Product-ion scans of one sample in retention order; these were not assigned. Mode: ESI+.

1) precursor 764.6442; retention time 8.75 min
125.0652|690
151.1151|666
203.0640|654
205.0980|666
228.8988|749
235.1415|642
348.3058|999
367.2334|761
385.2454|618
418.3101|666
447.2773|618
483.2992|939
643.4955|928
677.4683|666
699.0030|928
760.5992|845
761.5805|975
762.5909|785

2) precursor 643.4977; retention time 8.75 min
90.9809|65
118.1581|68
129.9892|65
159.1217|75
197.1260|65
230.1219|76
233.0874|999
241.1161|68
315.1667|66
333.1773|95
359.2543|115
385.2546|147
386.2324|76
389.2502|124
639.4532|79
640.5116|76
641.5070|91
641.5867|85

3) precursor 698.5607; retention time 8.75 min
158.9678|305
191.1139|286
226.9619|661
245.1595|286
362.9443|427
415.2244|272
417.2420|999
430.9342|502
445.3154|281
517.4557|272
581.4806|291
632.4905|277
669.4921|427
694.5248|460
695.4429|413
695.5085|375
695.5652|300
696.5381|305

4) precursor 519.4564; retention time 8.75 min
113.0695|140
119.0981|182
174.1739|130
181.9671|125
193.0874|101
219.1370|104
226.9624|106
238.1670|106
263.1732|999
264.1748|280
287.2164|101
299.2087|101
309.1797|125
418.2531|106
438.8181|127
441.3754|132
516.4203|140
517.4487|189

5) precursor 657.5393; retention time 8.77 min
119.0881|42
156.1009|50
184.8907|44
197.0832|47
221.1624|40
243.1220|44
252.8829|44
265.9586|65
286.1792|56
345.2053|48
373.2092|62
377.2676|42
383.2270|42
401.2294|999
402.2298|178
403.2394|89
404.2402|67
589.4303|46

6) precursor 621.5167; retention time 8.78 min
97.1003|166
129.9881|169
161.1019|192
184.1134|172
211.0941|351
232.1456|150
253.1040|153
260.2401|153
264.1555|153
283.1429|150
305.0495|172
309.0986|172
336.1851|172
344.2580|153
361.2463|192
495.3713|166
618.4407|267
619.4556|999

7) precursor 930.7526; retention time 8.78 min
190.9729|300
226.9515|999
265.9563|444
267.9830|305
337.1009|311
352.9018|333
421.2565|283
455.3415|283
645.4611|300
683.5675|316
893.6110|289
908.8876|305
926.6340|328
926.7062|377
927.6562|866
928.6451|777
928.6625|305
928.7223|605

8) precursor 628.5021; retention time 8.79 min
183.1900|285
226.9709|446
233.1374|307
317.1943|737
319.2090|290
345.2289|999
365.1555|402
435.9951|374
453.3933|285
563.4872|424
625.4684|285
625.5104|602
625.5613|296
625.6844|290
625.9581|463
626.4960|614
626.8113|285
626.9906|290

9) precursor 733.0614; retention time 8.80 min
226.9708|571
235.1610|127
265.9806|206
294.9641|125
362.9577|172
430.9470|258
519.4422|121
597.5476|123
662.4963|129
698.5417|999
698.6206|117
699.0411|850
699.5424|396
700.0383|250
700.5404|129
729.5762|234
730.5810|323
731.0836|161

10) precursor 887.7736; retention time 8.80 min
158.9763|929
226.9643|547
233.1352|773
240.1179|486
365.1669|903
483.3433|495
532.4142|530
629.4928|591
631.4557|530
812.9289|538
883.7066|825
883.7358|530
884.6945|817
884.7588|721
885.6693|999
885.7132|921
885.7941|660
886.1837|634

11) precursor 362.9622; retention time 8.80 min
80.0509|509
147.8714|413
158.9776|999
159.1316|355
163.8088|384
225.8323|576
226.9653|528
227.9711|413
241.2872|471
243.1222|471
293.1841|480
301.1680|365
310.7823|374
316.2116|403
335.1184|394
360.2359|442
361.2225|682
361.2877|711

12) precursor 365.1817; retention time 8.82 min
90.9838|204
139.1275|234
158.9716|999
159.0088|219
213.0199|199
226.9733|296
228.9872|184
229.1046|214
233.8912|260
243.1185|413
247.0296|229
263.1366|204
279.1440|189
301.2234|214
305.1292|229
335.2971|184
343.0575|194
363.2466|296

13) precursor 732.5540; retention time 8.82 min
226.9661|147
333.1485|63
355.0201|62
362.9541|123
418.2781|62
419.2841|89
451.2620|61
697.5338|64
698.5415|999
698.8724|67
699.0450|685
699.5443|434
700.0471|220
728.4615|61
728.5576|87
729.5784|207
729.6627|92
730.5864|186

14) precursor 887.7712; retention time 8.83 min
158.9738|728
216.0959|652
226.9695|771
228.1454|663
362.9669|663
430.2634|619
573.4133|738
604.4072|858
627.4310|738
629.4488|749
631.4495|695
643.5018|663
708.8967|674
841.0130|630
882.5874|663
883.7341|663
884.7064|771
885.7118|999

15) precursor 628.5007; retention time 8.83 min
99.0478|397
163.1606|617
185.1602|426
223.9448|426
226.9657|977
341.3727|382
343.2177|463
345.2336|999
347.2426|897
348.2493|764
373.2678|728
514.4500|382
602.7314|411
625.4608|573
625.4948|463
625.5363|543
626.5058|610
626.5152|507

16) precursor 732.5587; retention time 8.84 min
137.0583|74
226.9501|145
246.8703|72
325.2115|73
419.2360|89
421.2387|79
430.8996|78
627.4814|74
663.4960|74
698.4862|999
698.9920|789
699.4861|380
699.9888|165
700.4865|124
728.5531|77
729.5226|168
730.5247|203
732.5554|102

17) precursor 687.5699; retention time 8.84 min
115.1102|316
173.1575|305
185.1315|320
231.1954|248
321.3929|230
401.2293|327
403.2525|284
485.3590|223
617.4210|431
619.5040|230
620.5271|244
683.4561|305
683.4885|234
683.9698|568
684.4744|345
685.4344|999
685.4869|830
687.5748|381

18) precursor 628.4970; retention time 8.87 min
191.0336|366
193.9332|359
219.0208|402
226.9532|417
283.1466|338
315.1619|374
316.1554|366
347.2202|561
348.2249|496
352.9050|338
371.2552|352
481.5502|345
485.3016|352
502.3181|381
515.3638|345
625.4720|999
626.4458|618
626.4952|402

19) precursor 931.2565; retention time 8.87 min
90.0327|277
151.1130|307
226.9487|574
267.1611|456
430.9078|374
538.1437|333
589.4361|359
637.4318|297
883.5942|297
927.6468|374
927.7056|999
928.6215|389
928.6693|563
928.6889|589
928.7081|994
929.1738|338
929.6530|794
929.7249|497

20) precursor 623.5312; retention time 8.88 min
54.9169|97
157.0986|101
211.0950|999
235.2642|111
311.2274|121
341.2093|113
365.1330|115
366.2025|97
395.3651|272
395.4053|131
399.7708|99
451.0314|103
466.8182|111
499.3263|97
561.3885|99
620.4374|133
621.4565|193
623.5289|163

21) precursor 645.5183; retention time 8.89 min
78.0661|202
129.9948|206
131.0859|459
212.2025|224
233.0766|999
284.2646|191
335.1813|397
361.2357|279
361.3011|206
363.2075|283
363.2783|206
385.2343|441
389.2362|426
628.4153|191
642.4714|224
643.4585|209
643.4844|217
643.9888|198

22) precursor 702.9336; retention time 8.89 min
129.9902|39
158.9663|36
226.9522|219
294.9474|56
362.9228|45
417.2294|59
430.9095|106
635.4888|34
672.7850|30
676.6900|29
690.7653|29
698.4802|95
698.9854|999
699.4877|785
699.5584|63
699.9918|205
700.4771|140
700.9954|87

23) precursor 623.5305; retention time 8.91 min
145.1050|173
149.1386|96
158.9763|87
159.1275|134
164.9283|91
186.1491|92
191.1968|91
201.1760|153
211.1070|999
212.1126|173
227.1939|89
289.3077|117
311.3134|111
316.3345|89
343.2126|129
395.3942|204
396.4011|186
621.5042|228

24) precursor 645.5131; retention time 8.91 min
159.1285|209
193.2343|135
204.0632|133
226.9672|181
232.9580|130
233.0905|999
234.0946|186
311.9815|135
329.1881|140
333.1927|143
335.2068|171
365.2149|130
389.2510|261
391.2574|130
494.3855|138
600.5958|133
643.5164|286
643.5893|156

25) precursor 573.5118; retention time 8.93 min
63.9754|97
159.1493|93
164.1659|95
226.9812|91
261.1763|999
262.1780|208
263.1768|107
301.2020|122
411.4104|340
412.4080|101
473.0180|99
508.4892|89
570.1239|130
570.4509|116
570.4720|118
571.4767|114
571.7756|118
573.5074|223

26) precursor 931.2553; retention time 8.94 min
127.1007|117
200.8217|131
226.9783|359
265.9924|315
362.9592|115
482.3714|117
591.5608|129
721.5237|122
822.6117|120
885.6608|144
891.7551|135
927.7387|160
927.8154|275
928.7179|222
928.7680|293
928.8194|146
929.0602|131
931.2586|999

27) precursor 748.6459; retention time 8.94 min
158.9917|90
191.2278|96
200.8498|82
205.1043|135
219.1067|77
226.9728|143
363.2621|100
404.1457|75
410.2533|76
693.4144|73
709.4598|211
711.4694|103
726.2643|93
744.6368|80
745.0071|83
745.6278|176
746.5969|149
748.6497|999

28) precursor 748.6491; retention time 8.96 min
98.9399|285
226.9610|540
255.1579|321
348.2118|260
421.1461|275
467.3229|311
687.4850|285
709.4182|591
710.4099|387
724.8854|306
725.5656|275
725.8817|280
729.5402|295
744.2446|285
744.5760|397
744.8953|362
745.5552|999
746.5619|515

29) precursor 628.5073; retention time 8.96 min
54.0609|670
160.1495|571
178.9461|560
193.0157|659
200.9558|560
211.1006|549
226.9695|549
277.1986|560
317.1986|846
321.1562|944
345.2231|648
375.2685|999
608.0856|593
609.1158|626
624.9720|659
625.4952|571
625.6616|912
626.4294|626

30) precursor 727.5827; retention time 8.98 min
216.9311|397
226.9671|371
262.2652|999
363.3870|371
445.2781|397
546.5801|321
554.9336|306
593.4802|522
685.4733|859
706.5301|351
708.6113|397
710.5155|376
723.6130|437
724.0264|718
724.5528|376
724.6484|411
725.5555|658
725.6174|662

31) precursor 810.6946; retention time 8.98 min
129.9947|505
158.9716|941
158.9973|362
226.9661|999
265.9759|591
290.1485|298
337.1241|298
351.1888|310
362.9430|534
386.3196|298
388.9742|321
445.2781|344
603.4807|310
610.3294|362
694.9206|367
741.5577|310
743.5627|407
807.6130|786

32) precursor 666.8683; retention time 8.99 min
158.9711|784
223.1017|389
223.1789|328
226.9650|583
263.2505|362
283.2854|476
325.2133|322
359.2442|342
363.0005|355
583.7330|328
653.4937|335
662.5020|342
662.8245|362
663.4973|999
663.5503|583
663.5917|483
664.5157|469
665.1572|429

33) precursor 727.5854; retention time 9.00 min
263.2704|342
265.9770|351
303.1733|347
365.1557|458
473.3291|328
666.8588|370
685.4738|953
686.4741|587
706.2031|384
723.5448|439
724.0662|370
724.5525|694
724.6183|550
724.8743|999
725.2195|453
725.5491|916
725.6247|555
726.0405|338

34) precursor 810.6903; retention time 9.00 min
129.9976|441
200.9601|307
226.9626|999
264.1187|313
265.9787|828
338.0260|319
353.2844|319
365.2121|313
430.9410|331
443.3492|362
508.9011|294
529.3585|356
628.1426|356
663.0027|356
710.8624|300
776.5803|307
792.9196|294
808.5603|294

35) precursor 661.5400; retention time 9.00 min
137.0609|188
158.9801|199
179.0778|288
226.9626|450
249.1227|398
265.9803|225
320.2132|192
345.2189|258
403.2664|328
404.3276|192
439.2303|184
549.3794|221
551.3409|203
561.4728|206
565.2535|199
658.5078|229
658.6064|192
659.5087|999

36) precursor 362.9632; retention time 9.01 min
47.9719|404
90.0377|369
90.9817|369
105.0414|333
118.0208|276
158.9729|999
158.9965|298
226.9612|886
239.1553|269
243.1205|744
257.2448|347
289.2041|283
292.1741|276
298.1906|319
313.2097|298
332.1907|269
332.7853|262
361.2567|666

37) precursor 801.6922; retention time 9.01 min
153.1449|372
158.9736|313
207.1154|295
226.9669|591
227.9661|526
243.0241|390
265.9907|343
277.1535|603
322.8876|343
362.9484|420
401.9679|479
628.4666|307
666.5662|313
797.6277|343
798.3713|295
798.5975|355
799.5778|910
799.6630|999

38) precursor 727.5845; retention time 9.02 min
158.9615|222
226.9499|452
249.1154|360
365.1483|311
591.4370|226
661.4625|244
685.4373|561
686.4473|254
687.4460|261
705.8278|335
723.5690|275
723.9572|332
724.5485|335
724.8397|999
725.1707|635
725.5168|550
725.5668|399
725.8434|388

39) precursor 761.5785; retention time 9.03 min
184.0815|116
226.9515|159
352.8890|135
362.9216|192
475.2703|142
705.8280|122
712.0757|153
725.4731|120
726.9736|129
727.5037|999
728.0103|484
728.5120|281
746.7186|131
757.6425|118
758.5403|142
759.5488|240
759.8334|155
760.0470|131

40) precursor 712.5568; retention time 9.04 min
226.9514|678
241.9335|378
249.1122|392
265.9615|664
325.1969|378
401.2568|407
443.9271|542
508.9440|392
602.5048|392
645.4598|457
680.4637|407
681.4548|392
686.1556|400
687.1409|450
709.4656|599
709.5151|999
710.4787|742
710.7286|421

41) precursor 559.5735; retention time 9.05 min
175.1621|670
217.0919|500
226.9581|592
233.1126|999
234.1288|579
249.1436|526
266.0405|552
277.1626|749
299.1986|552
310.2647|631
321.2393|618
332.2271|605
411.2809|486
482.4022|749
505.2198|592
542.3690|513
543.4254|526
557.4011|579

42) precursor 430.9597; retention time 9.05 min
46.0402|150
90.9768|99
117.0852|121
158.9641|424
161.0228|107
221.1126|121
226.9481|999
227.9518|102
261.1397|132
287.1765|94
296.9807|137
298.1745|132
311.0252|107
311.2891|196
365.1313|161
429.1794|107
429.2550|129
429.3273|97

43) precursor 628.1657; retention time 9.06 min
126.8875|335
265.9789|424
299.1539|383
341.2143|575
343.2117|424
354.8843|329
357.2312|349
369.2435|609
370.2449|431
430.9329|383
561.5226|356
585.3881|329
591.7368|342
609.7552|335
624.9630|349
625.4490|999
625.4899|848
626.4944|500

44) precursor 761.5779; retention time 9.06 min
197.9780|100
226.9526|417
268.9709|136
362.9145|145
377.2453|99
430.9135|126
678.5509|106
727.5096|999
728.0098|535
728.5100|533
757.5890|223
758.5165|100
758.5842|94
758.6377|92
759.0431|116
759.5479|298
759.6689|94
760.0612|174

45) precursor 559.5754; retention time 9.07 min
99.0442|398
129.9839|279
185.8990|314
203.1739|272
217.0538|342
233.1165|999
234.1214|475
253.1078|300
281.3096|307
291.2040|328
315.0925|272
329.2653|279
354.1842|321
391.2895|321
474.5076|279
513.4595|272
557.3835|293
557.8954|342

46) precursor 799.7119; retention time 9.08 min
129.9904|603
226.9552|999
290.8376|335
296.9362|329
358.2149|390
433.7229|359
512.3831|329
517.2689|341
517.3309|426
518.2878|390
519.3384|311
632.4470|323
683.4548|311
718.5002|317
728.5164|463
795.6139|402
797.5626|372
797.6160|652

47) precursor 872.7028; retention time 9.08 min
158.9637|365
226.9512|999
265.9644|355
294.9386|384
362.9283|710
401.9428|620
431.9208|322
498.9005|303
559.5251|384
810.6108|336
827.5626|294
843.9789|275
851.2620|284
869.6103|606
869.6351|668
869.6528|497
870.6221|511
870.6826|630

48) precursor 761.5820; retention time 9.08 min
133.1062|94
226.9527|156
265.9669|117
284.9937|85
366.1430|89
727.5099|999
728.0079|743
728.5116|350
728.6152|107
729.0122|257
729.5186|174
746.4741|100
757.8613|91
758.5738|153
759.5579|354
759.5663|309
760.0073|145
760.0470|92

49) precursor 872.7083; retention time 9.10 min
158.9638|484
226.9510|841
265.9707|698
294.9401|452
319.3491|428
362.9225|603
401.9288|484
430.9151|841
469.9251|516
498.9065|436
559.5104|500
847.2100|476
856.8861|468
868.6277|555
869.5919|547
869.6552|976
870.5757|666
870.6490|999

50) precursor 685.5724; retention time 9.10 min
100.9590|119
207.0553|97
226.9530|101
304.9734|97
399.2133|236
401.2284|999
401.9536|113
402.2309|444
403.2413|143
416.2718|95
428.3058|99
432.2657|97
545.3732|220
628.1227|105
629.4641|125
630.4573|93
667.1356|109
683.4873|103

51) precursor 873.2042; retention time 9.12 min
265.9595|646
267.1525|365
322.1739|314
345.0341|309
401.9415|443
430.9105|797
430.9542|371
469.9253|398
488.8748|314
537.9186|342
605.8993|500
810.5986|371
869.6390|511
869.9411|331
870.5959|416
870.6594|421
871.5312|314
871.6246|999

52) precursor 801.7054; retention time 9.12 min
124.0919|277
158.9613|391
177.0410|245
219.9551|245
226.9520|345
380.1438|295
391.9153|236
444.9976|236
488.2814|254
517.2726|295
622.7975|354
660.9666|259
718.4844|254
727.5100|363
778.8456|236
797.5692|295
799.6211|622
799.6296|999

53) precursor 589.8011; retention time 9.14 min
158.9725|75
159.1356|60
181.1011|108
181.9639|55
226.9741|72
270.9389|63
275.1873|57
277.2072|57
284.1837|61
305.1910|59
377.2911|58
586.5381|74
586.9711|91
587.4854|66
587.5193|71
587.6061|96
587.6819|57
589.8002|999

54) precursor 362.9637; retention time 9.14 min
59.0091|312
133.1357|312
137.0534|298
158.9800|999
178.0843|347
226.9801|772
233.1383|326
242.1466|298
243.1268|383
249.1781|290
251.1156|383
332.7792|361
342.2192|340
346.9813|446
360.2789|290
361.2365|298
361.2723|517
361.3177|290

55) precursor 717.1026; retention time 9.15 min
226.9735|706
231.2174|360
265.9929|500
305.2061|353
313.2420|366
362.9627|453
397.3165|466
398.3150|573
403.2878|366
447.9521|526
503.4040|500
555.4724|366
682.0687|686
686.5927|393
713.6104|939
714.0873|406
714.6125|999
715.0976|586

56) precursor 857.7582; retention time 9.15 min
166.8275|106
226.9741|144
401.9868|104
447.3654|124
447.9438|152
498.9524|118
672.9947|106
704.5050|100
734.4547|124
765.7100|102
807.7355|110
825.1171|130
825.2028|100
829.1435|122
854.6973|118
855.0887|106
855.7250|227
857.7559|999

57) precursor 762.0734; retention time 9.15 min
175.0639|85
226.9757|215
351.2506|119
353.2026|88
694.5485|121
699.6047|100
723.5121|87
725.9855|94
727.5818|999
728.0807|726
728.5231|121
728.5831|322
729.0853|146
739.9189|90
744.2690|149
758.6429|102
759.6306|329
760.1567|91

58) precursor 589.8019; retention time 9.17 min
181.1031|76
184.9105|89
270.1822|105
275.1878|113
281.1601|86
316.1193|89
372.0431|76
430.9531|78
457.3579|78
534.6455|83
571.4932|110
584.3578|87
586.4798|76
587.4725|119
587.5961|113
587.6570|76
587.9641|80
589.7979|999

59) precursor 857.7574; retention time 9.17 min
76.8732|132
158.9790|238
243.2027|142
265.9907|196
285.1757|132
310.9712|147
350.7500|142
582.3646|164
601.4886|228
718.5789|171
719.0748|147
723.4718|135
823.6749|181
824.6797|142
832.9467|132
854.6921|142
855.7141|132
857.7515|999

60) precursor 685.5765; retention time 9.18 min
95.0908|39
125.0974|44
141.0940|41
196.1523|41
203.0634|39
226.9495|47
265.9536|41
304.1931|41
387.2993|39
392.1987|46
401.2324|999
402.2328|259
405.2163|44
551.0170|42
579.4709|39
662.4550|47
682.8935|41
683.4879|44

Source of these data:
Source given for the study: LapTop
MS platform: maXis
Study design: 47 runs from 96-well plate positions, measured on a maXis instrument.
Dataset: LapTop v2
